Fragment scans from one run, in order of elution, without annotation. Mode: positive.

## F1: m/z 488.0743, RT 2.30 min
# M/Z;Intensity
73.046;52
91.057;111
124.990;103
140.001;261
143.001;133
149.044;55
158.012;97
161.011;78
167.054;90
167.996;284
186.006;999
186.991;61
204.017;730
205.001;84
222.027;130
246.028;262
254.032;67
264.037;66
272.043;209
274.023;162
298.022;62
298.942;345
316.032;77
342.013;55
360.023;274
378.033;147
400.983;92
418.995;211

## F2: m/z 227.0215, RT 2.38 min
# M/Z;Intensity
55.054;177
56.964;203
57.033;58
57.069;174
67.054;110
69.069;166
70.065;60
79.054;57
81.069;99
83.085;89
84.959;72
93.069;86
95.085;61
107.085;63
139.944;62
157.099;58
166.946;87
199.029;82
201.045;86
209.010;137
210.989;201
211.009;125
216.232;59
217.041;69
227.021;999

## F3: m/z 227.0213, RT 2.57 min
# M/Z;Intensity
55.054;210
56.964;147
57.033;78
57.069;183
67.054;113
69.069;154
70.064;120
71.085;85
81.069;129
83.085;97
84.043;199
84.959;112
93.069;74
97.101;81
116.070;102
125.095;83
143.085;68
155.084;72
166.945;190
171.116;102
192.980;114
209.010;176
210.990;212
211.009;93
227.020;999

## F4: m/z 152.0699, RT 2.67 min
# M/Z;Intensity
55.017;79
55.054;84
55.934;98
56.049;210
56.964;93
63.006;110
65.038;97
67.054;102
79.054;196
80.049;131
81.069;108
82.064;150
92.049;115
93.033;74
93.057;83
94.064;100
95.048;97
96.044;147
96.080;140
101.949;87
106.004;90
106.064;355
107.048;162
110.059;999
124.038;76
124.075;266
134.059;174
152.071;452

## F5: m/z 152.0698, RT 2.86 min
# M/Z;Intensity
55.017;77
55.934;201
56.049;162
56.964;83
63.006;75
65.038;153
67.054;104
68.049;105
79.054;222
80.049;178
82.064;158
92.049;111
95.060;108
96.043;142
96.080;200
101.949;276
106.004;96
106.064;350
106.072;94
107.048;173
108.044;111
110.059;999
111.043;104
119.960;123
124.075;353
124.084;82
134.059;244
152.070;516

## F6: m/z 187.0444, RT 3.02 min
# M/Z;Intensity
56.964;248
69.033;41
100.990;49
101.008;242
119.018;999
131.085;25
137.029;269
145.034;145
145.100;23
163.044;46

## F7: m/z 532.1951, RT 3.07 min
# M/Z;Intensity
194.048;302
207.798;62
212.058;134
220.028;121
226.044;117
238.038;924
256.048;840
351.121;626
401.100;999
448.962;60

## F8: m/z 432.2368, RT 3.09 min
# M/Z;Intensity
56.964;51
73.046;332
75.043;57
79.086;55
91.057;379
98.983;275
114.960;52
149.044;91
160.064;71
167.055;142
169.051;60
173.969;52
188.058;76
206.069;313
207.050;61
224.079;264
301.142;257
314.743;55
319.153;999
337.167;113
344.974;90
345.977;80
361.024;78
362.025;253

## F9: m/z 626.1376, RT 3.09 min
# M/Z;Intensity
226.044;546
282.001;46
308.966;32
337.007;62
339.022;171
357.022;119
375.030;46
423.082;44
445.064;999
463.066;126
481.075;42
603.493;33

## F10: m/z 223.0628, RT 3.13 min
# M/Z;Intensity
56.964;207
58.044;116
92.057;128
101.949;139
123.933;132
136.074;156
166.946;248
180.960;181
184.955;155
208.034;273
209.011;179
210.010;999

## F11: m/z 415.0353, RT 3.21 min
# M/Z;Intensity
61.010;24
73.046;674
91.056;906
167.055;26
282.973;23
295.194;33
313.203;148
326.965;53
331.214;73
344.926;32
344.975;999
399.004;27
415.035;238

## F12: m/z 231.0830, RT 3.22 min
# M/Z;Intensity
55.054;39
56.964;81
57.069;52
67.054;40
69.069;50
70.065;49
81.069;57
83.085;42
84.959;99
91.054;47
95.085;50
105.069;50
119.017;52
119.085;58
131.018;38
143.086;40
147.013;66
187.001;38
197.802;41
231.083;999

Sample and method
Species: Homo sapiens
Acquired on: Orbitrap Fusion Lumos
Run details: method: C18 HSS T3, positive mode; extract: cold ethanol protein precipitation; material: plasma (NIST RM 8231 suite); group: suite 3 material B
Project: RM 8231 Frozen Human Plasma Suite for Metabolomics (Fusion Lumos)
